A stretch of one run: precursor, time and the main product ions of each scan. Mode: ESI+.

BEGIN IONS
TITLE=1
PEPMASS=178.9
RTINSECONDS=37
101.0 100
108.5 35
135.0 27
109.5 25
99.5 19
117.0 19
157.0 16
134.0 13
124.6 13
99.0 11
END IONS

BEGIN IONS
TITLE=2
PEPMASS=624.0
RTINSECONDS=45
622.0 100
540.0 15
478.0 7
558.0 5
414.0 4
456.0 3
476.0 3
394.0 3
416.0 3
352.0 3
END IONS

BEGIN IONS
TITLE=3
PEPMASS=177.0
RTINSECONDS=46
108.5 100
116.0 73
117.5 62
107.0 46
101.0 42
99.5 33
90.5 32
109.5 23
125.0 21
146.0 21
END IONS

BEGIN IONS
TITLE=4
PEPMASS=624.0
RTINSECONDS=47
622.0 100
540.0 14
478.0 5
558.0 5
394.0 5
414.0 5
624.0 4
456.0 4
476.0 4
416.0 3
END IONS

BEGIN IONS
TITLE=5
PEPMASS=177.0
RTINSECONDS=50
108.5 100
101.0 61
116.0 53
99.5 52
117.5 44
90.5 31
107.0 30
137.0 24
125.0 17
109.5 16
END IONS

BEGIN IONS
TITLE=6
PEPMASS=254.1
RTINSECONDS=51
135.0 100
178.9 30
133.0 21
151.0 13
197.0 12
153.0 12
74.8 10
203.9 9
101.5 9
119.9 9
END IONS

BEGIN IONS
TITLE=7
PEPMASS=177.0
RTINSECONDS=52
108.5 100
116.0 57
90.5 45
99.5 38
117.5 33
101.0 32
125.0 30
146.0 22
107.0 15
109.5 15
END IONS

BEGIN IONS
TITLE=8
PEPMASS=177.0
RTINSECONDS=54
108.5 100
116.0 70
99.5 64
101.0 51
117.5 45
90.5 42
118.5 36
125.0 27
107.0 21
146.0 19
END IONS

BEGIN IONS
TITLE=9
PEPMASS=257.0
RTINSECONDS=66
135.0 100
153.0 17
178.9 12
197.0 10
151.0 10
137.0 8
169.0 6
101.9 6
102.9 6
180.9 5
END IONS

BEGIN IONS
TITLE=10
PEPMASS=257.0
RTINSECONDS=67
135.0 100
153.0 17
178.9 14
151.0 13
197.0 10
155.0 6
133.0 6
163.0 5
161.9 5
132.9 5
END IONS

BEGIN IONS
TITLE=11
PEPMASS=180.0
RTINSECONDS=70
101.0 100
135.0 25
159.0 25
119.5 24
103.0 23
147.0 21
102.5 18
120.5 18
55.9 17
100.0 17
END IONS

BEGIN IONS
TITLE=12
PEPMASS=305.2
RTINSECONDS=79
305.2 100
149.0 11
147.0 10
130.1 8
168.9 7
178.9 7
195.0 6
228.0 6
113.0 6
164.9 6
END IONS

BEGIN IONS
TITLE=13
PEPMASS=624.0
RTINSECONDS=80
622.0 100
540.0 14
394.0 5
478.0 4
416.0 4
558.0 4
476.0 3
624.0 2
456.0 2
END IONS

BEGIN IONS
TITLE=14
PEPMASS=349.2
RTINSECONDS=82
349.2 100
146.9 24
245.9 11
251.0 11
265.2 10
195.9 9
116.0 9
340.2 9
190.9 9
143.1 8
END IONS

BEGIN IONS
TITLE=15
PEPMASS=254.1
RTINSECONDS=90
135.0 100
172.1 37
130.1 17
178.9 17
176.9 16
153.0 15
161.9 15
133.0 12
124.0 11
87.0 11
END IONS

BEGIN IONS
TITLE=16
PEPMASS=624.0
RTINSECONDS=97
622.0 100
540.0 15
478.0 7
558.0 5
476.0 4
456.0 4
394.0 4
352.0 3
541.0 3
414.0 3
END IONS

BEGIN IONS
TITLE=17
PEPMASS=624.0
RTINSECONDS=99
622.0 100
540.0 14
478.0 7
394.0 4
476.0 4
558.0 4
416.0 3
414.0 3
352.0 3
456.0 3
END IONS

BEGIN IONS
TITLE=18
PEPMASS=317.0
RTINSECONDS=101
163.0 100
181.0 62
179.0 17
161.0 15
197.0 14
241.0 12
135.0 8
196.1 7
102.5 6
189.0 5
END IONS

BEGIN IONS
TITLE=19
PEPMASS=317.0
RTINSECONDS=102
163.0 100
181.0 82
199.0 21
197.0 14
135.0 12
164.0 12
179.0 11
149.1 8
241.0 7
215.0 7
END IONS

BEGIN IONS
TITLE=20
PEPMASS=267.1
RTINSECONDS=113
144.9 100
143.0 96
146.0 37
146.9 22
98.0 17
190.9 16
155.6 16
267.2 15
116.5 15
186.9 14
END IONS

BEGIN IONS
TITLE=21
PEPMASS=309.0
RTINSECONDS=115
152.9 100
171.0 36
154.9 28
191.0 17
173.0 16
155.0 15
249.0 14
189.0 11
231.0 11
158.0 9
END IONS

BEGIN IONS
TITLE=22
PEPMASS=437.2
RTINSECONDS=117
437.2 100
152.9 31
437.3 31
216.9 15
397.5 14
181.1 14
90.0 13
360.0 12
102.0 12
337.2 12
END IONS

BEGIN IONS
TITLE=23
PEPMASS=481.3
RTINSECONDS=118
481.3 100
393.2 12
95.1 11
209.0 10
215.0 10
156.1 10
188.7 10
73.9 9
190.0 9
266.5 9
END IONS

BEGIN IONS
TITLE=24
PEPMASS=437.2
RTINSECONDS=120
437.2 100
231.0 12
239.1 11
152.9 11
163.0 10
392.4 10
149.1 9
241.0 9
46.9 9
141.9 9
END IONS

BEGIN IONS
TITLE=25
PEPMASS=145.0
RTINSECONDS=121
122.0 100
104.0 91
124.0 58
132.0 49
134.0 30
106.0 28
129.0 13
105.9 10
95.4 9
111.2 8
END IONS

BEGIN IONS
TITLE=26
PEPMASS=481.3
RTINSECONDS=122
481.3 100
355.2 12
172.1 11
300.6 10
228.6 9
186.9 9
236.0 8
71.1 8
319.1 8
198.9 8
END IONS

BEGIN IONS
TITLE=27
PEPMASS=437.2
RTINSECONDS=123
437.2 100
319.1 18
301.1 14
437.3 10
283.1 10
180.1 9
230.0 9
280.1 9
233.1 8
144.9 8
END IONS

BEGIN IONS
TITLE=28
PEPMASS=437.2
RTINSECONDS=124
437.2 100
320.1 15
137.9 12
159.0 11
377.2 11
263.1 10
412.3 10
158.1 9
336.5 9
193.2 9
END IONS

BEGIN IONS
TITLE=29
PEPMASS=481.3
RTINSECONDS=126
481.3 100
195.1 10
172.1 10
93.1 10
440.9 10
230.0 10
395.7 9
130.1 9
198.2 9
301.2 9
END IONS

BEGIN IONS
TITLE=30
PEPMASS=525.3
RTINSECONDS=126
525.3 100
172.1 19
254.1 17
343.1 14
525.4 11
338.9 11
415.2 11
363.9 10
297.2 10
316.9 10
END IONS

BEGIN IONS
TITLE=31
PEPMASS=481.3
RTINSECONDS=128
481.3 100
172.1 12
436.4 11
358.8 11
435.3 10
479.7 10
221.0 10
243.1 10
258.6 10
163.0 9
END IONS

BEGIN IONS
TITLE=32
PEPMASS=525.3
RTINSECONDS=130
525.3 100
172.1 12
525.3 12
393.4 11
265.2 11
135.0 10
494.7 10
445.4 10
121.0 9
185.6 9
END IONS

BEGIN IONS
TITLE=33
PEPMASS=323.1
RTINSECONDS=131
323.1 100
251.1 18
186.9 14
168.9 12
174.5 12
120.6 11
172.1 11
111.1 10
157.6 10
289.2 9
END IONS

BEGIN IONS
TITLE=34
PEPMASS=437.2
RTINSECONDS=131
437.2 100
199.0 9
238.1 9
321.5 9
226.1 9
303.1 9
273.1 8
271.0 8
292.0 8
319.2 8
END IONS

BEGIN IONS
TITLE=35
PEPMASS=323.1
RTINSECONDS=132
323.1 100
251.1 36
152.9 15
252.1 13
166.1 11
290.5 10
91.0 10
159.1 10
255.2 10
301.1 10
END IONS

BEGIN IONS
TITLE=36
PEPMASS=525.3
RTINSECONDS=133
525.3 100
525.4 15
335.2 13
256.9 10
516.9 10
428.0 10
295.1 10
212.1 9
254.9 9
309.0 9
END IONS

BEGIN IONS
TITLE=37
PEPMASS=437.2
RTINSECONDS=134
437.2 100
437.2 30
317.2 19
333.2 11
319.0 11
172.1 11
260.1 11
158.1 11
183.1 11
212.1 11
END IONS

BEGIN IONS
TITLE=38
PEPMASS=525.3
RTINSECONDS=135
525.3 100
522.6 11
81.6 10
172.1 9
301.1 9
266.1 9
212.1 8
293.2 8
347.1 8
295.1 7
END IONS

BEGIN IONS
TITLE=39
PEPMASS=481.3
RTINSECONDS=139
481.3 100
172.1 23
361.2 18
254.1 13
72.6 11
155.7 10
252.1 9
426.5 9
183.1 9
286.1 9
END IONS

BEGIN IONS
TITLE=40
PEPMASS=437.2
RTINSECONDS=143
437.2 100
158.1 16
301.2 12
152.9 11
223.6 10
185.1 9
351.3 9
199.2 9
161.0 9
273.1 9
END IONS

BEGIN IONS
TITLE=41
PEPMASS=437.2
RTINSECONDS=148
437.2 100
301.2 13
407.2 13
437.3 11
184.9 11
145.1 9
159.0 9
191.0 9
313.3 9
229.9 9
END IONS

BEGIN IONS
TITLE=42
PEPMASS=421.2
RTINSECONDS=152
421.2 100
421.3 13
223.3 9
307.2 9
204.1 9
365.1 9
307.3 9
149.0 8
287.2 8
207.2 8
END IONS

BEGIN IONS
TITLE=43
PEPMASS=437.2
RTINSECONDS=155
437.2 100
117.1 8
116.1 8
294.0 7
282.6 7
301.1 7
129.1 6
190.7 6
297.1 6
423.6 6
END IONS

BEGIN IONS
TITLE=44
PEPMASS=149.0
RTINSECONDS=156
124.0 100
106.0 59
134.0 42
107.0 17
124.0 11
120.9 10
107.2 10
121.0 9
119.1 9
78.3 9
END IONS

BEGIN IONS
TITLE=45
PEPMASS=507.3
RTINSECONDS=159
507.3 100
112.0 12
507.4 12
443.1 10
221.1 10
103.0 8
209.1 8
125.9 8
137.1 8
277.2 7
END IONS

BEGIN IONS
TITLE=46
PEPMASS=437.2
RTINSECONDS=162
437.2 100
435.2 10
437.3 9
399.3 7
274.2 7
347.3 6
376.4 6
257.8 6
147.0 6
184.9 6
END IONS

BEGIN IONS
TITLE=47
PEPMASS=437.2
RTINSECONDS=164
437.2 100
267.1 12
437.2 12
119.0 9
292.1 9
185.1 9
127.1 9
159.1 8
435.4 8
434.3 8
END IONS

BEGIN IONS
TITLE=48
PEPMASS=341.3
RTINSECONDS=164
341.3 100
135.1 16
163.1 10
341.4 10
341.2 10
339.2 8
105.7 7
111.1 7
199.1 7
95.1 7
END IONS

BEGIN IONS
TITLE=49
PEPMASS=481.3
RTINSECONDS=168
481.3 100
479.3 10
143.0 6
163.0 6
142.1 6
321.2 6
455.1 6
479.4 5
432.3 5
111.1 5
END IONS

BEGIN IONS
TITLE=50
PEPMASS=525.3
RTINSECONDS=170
525.3 100
522.6 21
523.6 18
298.3 9
525.4 7
378.0 7
329.2 7
197.1 6
342.0 6
233.1 6
END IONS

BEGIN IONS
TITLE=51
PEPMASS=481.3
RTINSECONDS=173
481.3 100
172.1 16
479.3 12
343.2 9
471.5 8
403.8 7
217.1 7
184.1 6
432.3 6
479.2 6
END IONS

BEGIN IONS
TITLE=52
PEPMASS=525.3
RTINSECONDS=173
525.3 100
522.6 26
184.9 16
523.6 11
525.4 8
459.2 7
161.1 7
383.2 6
277.3 6
464.1 6
END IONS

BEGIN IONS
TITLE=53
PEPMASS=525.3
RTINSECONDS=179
525.3 100
522.6 46
523.6 22
525.4 15
184.9 12
205.2 11
243.9 11
83.1 10
484.9 10
521.1 10
END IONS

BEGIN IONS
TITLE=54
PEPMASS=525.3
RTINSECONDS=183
525.3 100
522.6 36
184.9 27
523.6 24
172.1 11
523.3 10
523.4 10
525.4 9
458.4 8
428.9 8
END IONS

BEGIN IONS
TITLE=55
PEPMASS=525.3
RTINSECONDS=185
525.3 100
523.6 33
522.6 29
184.9 19
252.9 14
523.3 8
525.4 8
269.1 7
239.0 7
48.7 6
END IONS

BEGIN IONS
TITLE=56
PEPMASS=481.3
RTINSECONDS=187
481.3 100
184.9 12
343.2 11
245.5 8
284.9 7
170.0 7
478.8 7
284.2 6
128.1 6
184.9 6
END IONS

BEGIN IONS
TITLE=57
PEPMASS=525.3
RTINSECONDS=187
525.3 100
184.9 33
522.6 23
525.4 16
163.0 11
523.4 10
525.5 9
346.8 7
419.2 6
459.4 6
END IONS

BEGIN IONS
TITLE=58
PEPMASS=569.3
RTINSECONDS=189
569.3 100
184.9 19
227.0 15
159.0 15
569.4 14
227.0 10
229.1 10
267.0 10
311.3 10
343.2 10
END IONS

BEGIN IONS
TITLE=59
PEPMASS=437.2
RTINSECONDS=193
437.2 100
159.0 14
184.9 10
168.9 10
175.0 8
171.0 8
133.1 8
333.2 8
189.0 8
435.4 8
END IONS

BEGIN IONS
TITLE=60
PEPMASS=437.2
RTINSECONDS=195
437.2 100
153.0 10
184.9 8
171.0 7
313.1 6
159.0 6
303.8 6
353.1 6
183.1 6
307.2 6
END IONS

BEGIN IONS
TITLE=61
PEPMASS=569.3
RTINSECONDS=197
569.3 100
184.9 18
149.0 14
339.2 13
484.6 11
172.1 10
273.1 10
569.4 10
325.0 10
569.5 10
END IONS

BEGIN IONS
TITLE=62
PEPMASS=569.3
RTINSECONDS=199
569.3 100
567.3 18
184.9 16
313.0 14
322.9 14
288.0 13
246.9 13
190.0 12
195.1 12
323.2 12
END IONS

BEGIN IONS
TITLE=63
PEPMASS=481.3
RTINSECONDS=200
481.3 100
371.8 11
247.1 9
167.0 9
481.3 9
219.1 8
165.0 8
155.0 8
183.0 8
220.8 8
END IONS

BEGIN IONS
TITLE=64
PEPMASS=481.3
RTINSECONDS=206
481.3 100
265.3 10
63.5 9
173.0 8
300.8 8
166.1 8
306.8 7
316.8 7
463.8 7
149.1 7
END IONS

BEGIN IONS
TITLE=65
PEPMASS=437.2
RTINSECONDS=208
437.2 100
268.1 11
216.9 10
117.0 10
172.1 10
264.1 10
353.2 10
375.0 10
359.3 9
181.0 9
END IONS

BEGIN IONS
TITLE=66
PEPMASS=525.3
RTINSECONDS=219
525.3 100
305.5 9
167.8 8
236.6 8
180.9 7
273.1 7
483.4 7
421.8 7
228.9 7
280.8 7
END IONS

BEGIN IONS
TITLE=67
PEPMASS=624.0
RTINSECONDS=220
622.0 100
540.0 12
478.0 6
456.0 5
394.0 4
558.0 4
332.0 4
476.0 3
624.0 3
541.0 3
END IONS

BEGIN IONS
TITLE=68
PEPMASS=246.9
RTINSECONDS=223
168.9 100
186.9 73
153.9 61
155.9 39
188.9 39
173.9 35
170.9 29
171.9 29
169.9 28
154.9 28
END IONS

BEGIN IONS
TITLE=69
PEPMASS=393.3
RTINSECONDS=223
393.2 100
135.0 75
178.9 58
393.3 31
197.0 24
177.0 20
168.9 20
391.2 20
238.9 18
170.9 17
END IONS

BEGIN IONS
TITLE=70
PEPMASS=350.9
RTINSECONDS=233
135.0 100
178.9 36
180.9 33
192.9 31
144.9 28
240.9 27
136.0 27
174.9 27
230.9 26
100.9 25
END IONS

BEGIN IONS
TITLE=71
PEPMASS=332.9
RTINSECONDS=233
135.0 100
178.9 52
176.9 44
153.0 42
142.9 37
194.9 33
178.9 28
208.9 28
172.1 26
140.9 25
END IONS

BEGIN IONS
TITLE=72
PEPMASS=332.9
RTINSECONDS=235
135.0 100
176.9 64
178.9 57
197.0 38
134.0 26
178.9 25
133.0 21
206.9 20
244.9 18
194.9 18
END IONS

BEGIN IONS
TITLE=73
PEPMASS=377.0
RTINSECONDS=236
135.0 100
178.9 40
144.9 35
153.0 19
197.0 17
146.9 16
292.9 15
274.9 14
133.0 12
143.0 12
END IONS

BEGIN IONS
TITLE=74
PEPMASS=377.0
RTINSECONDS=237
135.0 100
178.9 65
153.0 39
143.0 35
146.9 33
197.0 31
188.9 30
151.0 27
144.9 25
256.9 22
END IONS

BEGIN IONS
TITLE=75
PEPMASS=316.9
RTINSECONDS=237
163.0 100
181.0 29
146.9 19
172.1 14
214.9 13
196.9 12
186.9 12
178.9 12
232.9 12
181.1 11
END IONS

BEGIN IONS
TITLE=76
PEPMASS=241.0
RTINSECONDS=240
163.0 100
181.0 45
164.0 13
135.0 10
153.0 10
146.0 10
142.2 7
158.1 7
146.0 7
87.5 7
END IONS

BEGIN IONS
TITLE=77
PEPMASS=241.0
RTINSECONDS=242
163.0 100
181.0 46
165.0 11
147.9 11
117.0 10
72.6 10
135.0 9
57.4 8
219.9 7
129.0 7
END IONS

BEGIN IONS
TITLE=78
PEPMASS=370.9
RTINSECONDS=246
214.9 100
232.9 62
158.9 43
135.0 42
250.9 40
186.9 39
178.9 31
308.5 31
267.5 27
153.0 25
END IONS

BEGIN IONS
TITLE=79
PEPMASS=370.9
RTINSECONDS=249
214.9 100
232.9 86
250.9 65
158.9 61
151.0 45
276.5 35
140.9 32
135.0 31
176.9 30
111.0 30
END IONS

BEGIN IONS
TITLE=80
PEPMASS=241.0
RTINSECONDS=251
163.0 100
181.0 73
135.0 18
199.0 17
153.0 13
164.0 9
183.0 7
135.0 7
117.0 6
165.0 6
END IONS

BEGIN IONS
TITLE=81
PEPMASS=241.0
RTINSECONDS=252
163.0 100
181.0 70
135.0 34
199.0 19
153.0 17
183.0 14
117.0 13
153.0 11
165.0 10
172.1 9
END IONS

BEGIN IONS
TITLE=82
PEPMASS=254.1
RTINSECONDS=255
135.0 100
153.0 24
161.9 19
176.9 16
178.9 15
133.0 10
161.0 10
119.9 10
194.9 9
178.9 9
END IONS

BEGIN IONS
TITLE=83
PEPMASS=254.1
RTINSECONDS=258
135.0 100
172.1 11
163.9 11
134.0 10
197.0 10
153.0 9
178.9 9
151.0 9
176.9 9
178.9 9
END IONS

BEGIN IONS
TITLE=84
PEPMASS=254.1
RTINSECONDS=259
135.0 100
197.0 36
153.0 29
178.9 22
172.1 18
176.9 18
161.9 17
133.0 16
163.9 14
134.0 14
END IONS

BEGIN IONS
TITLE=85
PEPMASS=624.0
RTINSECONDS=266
622.0 100
540.0 14
478.0 6
558.0 4
394.0 4
456.0 4
416.0 3
476.0 3
624.0 3
352.0 3
END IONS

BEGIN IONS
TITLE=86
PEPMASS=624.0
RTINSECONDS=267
622.0 100
540.0 14
478.0 9
558.0 7
456.0 5
394.0 4
476.0 4
352.0 3
416.0 3
624.0 3
END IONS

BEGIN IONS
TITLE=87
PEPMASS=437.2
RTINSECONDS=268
437.2 100
181.0 43
153.0 33
163.0 32
204.9 26
171.0 24
241.0 21
317.2 21
377.5 21
188.0 20
END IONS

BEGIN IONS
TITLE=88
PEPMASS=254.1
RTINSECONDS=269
135.0 100
178.9 21
153.0 19
176.9 18
133.0 12
151.0 10
120.9 8
163.9 8
183.9 8
178.9 7
END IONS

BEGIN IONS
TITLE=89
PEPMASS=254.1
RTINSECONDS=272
135.0 100
133.0 17
161.9 15
178.9 13
134.0 10
176.9 10
179.9 8
102.9 8
151.0 8
181.9 7
END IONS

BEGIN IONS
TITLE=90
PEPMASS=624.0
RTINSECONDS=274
622.0 100
540.0 17
478.0 8
394.0 7
558.0 5
476.0 5
456.0 4
414.0 4
541.0 3
333.9 3
END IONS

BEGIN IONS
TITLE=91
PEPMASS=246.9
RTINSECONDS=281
153.9 100
168.9 87
170.9 49
171.9 47
186.9 43
155.9 39
173.9 32
188.9 30
159.0 25
169.0 24
END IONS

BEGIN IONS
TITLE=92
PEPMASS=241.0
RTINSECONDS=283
163.0 100
181.0 46
135.0 27
151.0 13
165.0 11
147.0 11
148.0 10
120.9 10
174.1 9
182.0 9
END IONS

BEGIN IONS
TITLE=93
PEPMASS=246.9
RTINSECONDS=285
153.9 100
168.9 91
171.9 78
186.9 70
173.9 47
155.9 28
170.9 24
187.0 24
169.0 22
188.9 22
END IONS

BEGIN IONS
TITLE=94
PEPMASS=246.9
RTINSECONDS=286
153.9 100
168.9 81
186.9 63
188.9 30
155.9 23
171.9 23
170.9 22
173.9 21
125.0 19
169.0 17
END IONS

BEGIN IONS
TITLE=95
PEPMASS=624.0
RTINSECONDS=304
622.0 100
540.0 17
478.0 8
476.0 6
558.0 5
332.0 4
456.0 4
394.0 3
624.0 3
416.0 3
END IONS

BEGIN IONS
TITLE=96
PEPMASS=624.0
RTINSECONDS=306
622.0 100
540.0 20
478.0 6
558.0 6
476.0 5
332.0 4
394.0 4
624.0 3
289.9 3
456.0 3
END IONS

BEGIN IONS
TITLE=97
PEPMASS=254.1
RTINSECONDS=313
135.0 100
197.0 21
153.0 19
178.9 15
139.0 9
161.9 9
143.1 8
48.4 8
81.1 7
152.9 7
END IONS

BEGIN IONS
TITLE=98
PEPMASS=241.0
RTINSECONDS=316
163.0 100
181.0 59
135.0 19
172.1 16
160.0 11
164.0 11
147.9 11
58.1 11
154.0 11
183.1 10
END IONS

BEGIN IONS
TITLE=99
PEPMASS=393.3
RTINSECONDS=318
393.2 100
197.0 8
261.3 7
255.9 7
325.1 7
193.0 6
347.2 6
257.0 6
178.9 6
209.1 6
END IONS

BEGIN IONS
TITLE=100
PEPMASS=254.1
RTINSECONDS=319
135.0 100
133.0 28
161.9 21
172.1 15
102.9 14
159.0 11
153.0 11
151.0 11
178.9 10
134.0 10
END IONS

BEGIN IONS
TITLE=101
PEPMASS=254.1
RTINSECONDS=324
135.0 100
178.9 36
172.1 25
161.9 22
163.9 19
133.0 16
176.9 14
153.0 14
227.1 12
181.9 11
END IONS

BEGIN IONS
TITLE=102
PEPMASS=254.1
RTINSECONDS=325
135.0 100
153.0 30
172.1 29
163.9 13
133.0 12
176.9 12
178.9 12
73.4 11
132.9 10
151.0 10
END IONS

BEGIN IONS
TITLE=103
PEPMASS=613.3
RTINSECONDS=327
613.3 100
172.1 7
405.1 6
422.2 6
371.8 6
221.8 5
288.9 5
288.1 5
294.1 5
157.1 5
END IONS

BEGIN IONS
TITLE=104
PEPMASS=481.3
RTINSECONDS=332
481.3 100
425.3 20
178.9 14
172.1 14
366.7 14
199.1 12
129.1 11
248.1 11
139.0 11
285.7 11
END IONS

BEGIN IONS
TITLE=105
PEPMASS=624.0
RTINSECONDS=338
622.0 100
540.0 13
478.0 7
394.0 5
558.0 5
476.0 4
624.0 3
456.0 3
332.0 2
END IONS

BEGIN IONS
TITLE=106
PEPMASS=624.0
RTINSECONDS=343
622.0 100
540.0 16
478.0 8
558.0 6
394.0 4
476.0 4
352.0 3
414.0 3
624.0 3
416.0 3
END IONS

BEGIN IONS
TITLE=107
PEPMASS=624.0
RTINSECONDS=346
622.0 100
540.0 14
478.0 5
558.0 4
476.0 4
624.0 4
456.0 3
394.0 3
352.0 2
541.0 2
END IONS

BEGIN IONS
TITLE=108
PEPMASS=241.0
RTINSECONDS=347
163.0 100
181.0 32
199.0 17
107.0 16
129.1 14
158.1 13
135.0 13
102.0 12
125.0 12
168.0 11
END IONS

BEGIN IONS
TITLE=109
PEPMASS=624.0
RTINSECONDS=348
622.0 100
540.0 15
478.0 7
558.0 5
476.0 4
624.0 4
394.0 4
456.0 3
416.0 3
414.0 3
END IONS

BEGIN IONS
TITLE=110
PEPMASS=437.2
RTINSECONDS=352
437.2 100
171.0 19
222.9 19
242.9 12
289.5 12
244.9 12
303.1 12
327.6 12
366.5 12
151.0 12
END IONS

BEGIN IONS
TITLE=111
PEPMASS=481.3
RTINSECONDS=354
481.3 100
324.2 13
481.3 13
160.4 12
239.0 12
355.9 11
229.9 11
255.1 11
157.1 11
193.0 11
END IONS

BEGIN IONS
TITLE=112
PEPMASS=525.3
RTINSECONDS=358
525.3 100
171.0 17
254.1 16
172.1 16
326.9 13
231.0 12
146.6 12
159.0 12
251.0 12
466.2 12
END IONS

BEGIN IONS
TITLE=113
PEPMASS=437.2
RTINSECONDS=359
437.2 100
152.9 16
208.1 12
241.1 11
212.1 11
182.1 11
163.0 11
204.9 11
317.2 10
327.5 10
END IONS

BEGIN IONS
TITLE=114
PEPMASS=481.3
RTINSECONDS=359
481.3 100
172.1 16
259.1 13
119.0 13
303.9 13
163.1 12
266.1 12
433.2 12
262.9 12
412.2 11
END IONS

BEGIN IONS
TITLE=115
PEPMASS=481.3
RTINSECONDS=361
481.3 100
250.2 13
141.6 10
309.1 9
278.7 9
367.4 9
191.0 9
280.9 9
337.5 9
377.1 9
END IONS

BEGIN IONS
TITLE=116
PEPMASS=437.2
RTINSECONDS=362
437.2 100
288.5 15
319.1 15
137.9 13
223.0 12
199.0 12
240.9 12
419.0 12
188.9 12
139.0 12
END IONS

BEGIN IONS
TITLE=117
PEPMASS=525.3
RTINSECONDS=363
525.3 100
295.2 14
163.0 12
525.4 10
525.4 10
152.9 9
149.1 8
248.8 8
360.0 8
392.7 8
END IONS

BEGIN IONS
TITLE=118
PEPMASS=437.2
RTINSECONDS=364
437.2 100
172.1 18
171.0 13
157.1 12
132.8 12
343.2 12
428.7 12
359.3 11
338.2 11
303.9 11
END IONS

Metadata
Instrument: maXis
Study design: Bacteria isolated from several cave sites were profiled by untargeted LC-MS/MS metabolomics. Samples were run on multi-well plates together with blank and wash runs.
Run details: run type: blank
Data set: Cave Bacteria Metabolic Profiling
